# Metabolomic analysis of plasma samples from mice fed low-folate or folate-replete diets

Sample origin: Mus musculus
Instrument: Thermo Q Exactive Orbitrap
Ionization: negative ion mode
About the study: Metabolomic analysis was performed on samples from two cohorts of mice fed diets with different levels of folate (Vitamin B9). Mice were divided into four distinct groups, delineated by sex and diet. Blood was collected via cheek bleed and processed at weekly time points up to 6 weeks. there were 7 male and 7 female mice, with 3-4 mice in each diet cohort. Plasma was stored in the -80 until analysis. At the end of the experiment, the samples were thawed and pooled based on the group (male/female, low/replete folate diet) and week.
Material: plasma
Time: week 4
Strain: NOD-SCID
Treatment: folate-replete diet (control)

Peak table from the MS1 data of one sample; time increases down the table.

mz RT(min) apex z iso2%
276.997 9.14 5.4e4 - -
219.181 9.14 5.1e4 - -
163.070 9.14 4.7e4 - -
154.088 9.14 4.6e4 - -
180.067 9.14 4.3e4 - -
164.836 9.14 4.2e4 - -
96.978 9.16 1.9e5 - -
83.014 9.16 1.9e5 - -
888.023 9.16 1.5e5 - -
176.826 9.16 1.4e5 - -
167.837 9.16 1.3e5 - -
169.834 9.16 1.3e5 - -
220.808 9.16 1.2e5 - -
255.823 9.16 1.1e5 - -
148.992 9.16 1.1e5 - -
257.820 9.16 1.1e5 - -
305.919 9.16 8.3e4 - -
339.899 9.16 7.1e4 - -
265.148 9.16 5.6e4 - -
220.813 9.16 4.9e4 - -
116.973 9.16 4.9e4 - -
311.038 9.16 4.7e4 - -
73.030 9.18 1.8e5 - -
118.981 9.18 1.7e5 - -
153.017 9.18 1.4e5 - -
247.130 9.18 1.2e5 - -
269.088 9.18 1.0e5 - -
633.135 9.18 8.8e4 - -
390.145 9.18 7.9e4 - -
215.056 9.18 7.4e4 - -
341.896 9.18 6.6e4 - -
303.922 9.18 6.6e4 - -
163.077 9.18 5.6e4 - -
259.817 9.18 5.3e4 - -
144.111 9.18 4.7e4 - -
125.025 9.20 2.2e5 - -
149.046 9.20 2.1e5 - -
314.100 9.20 1.9e5 - -
141.017 9.20 1.5e5 - -
217.041 9.20 9.1e4 - -
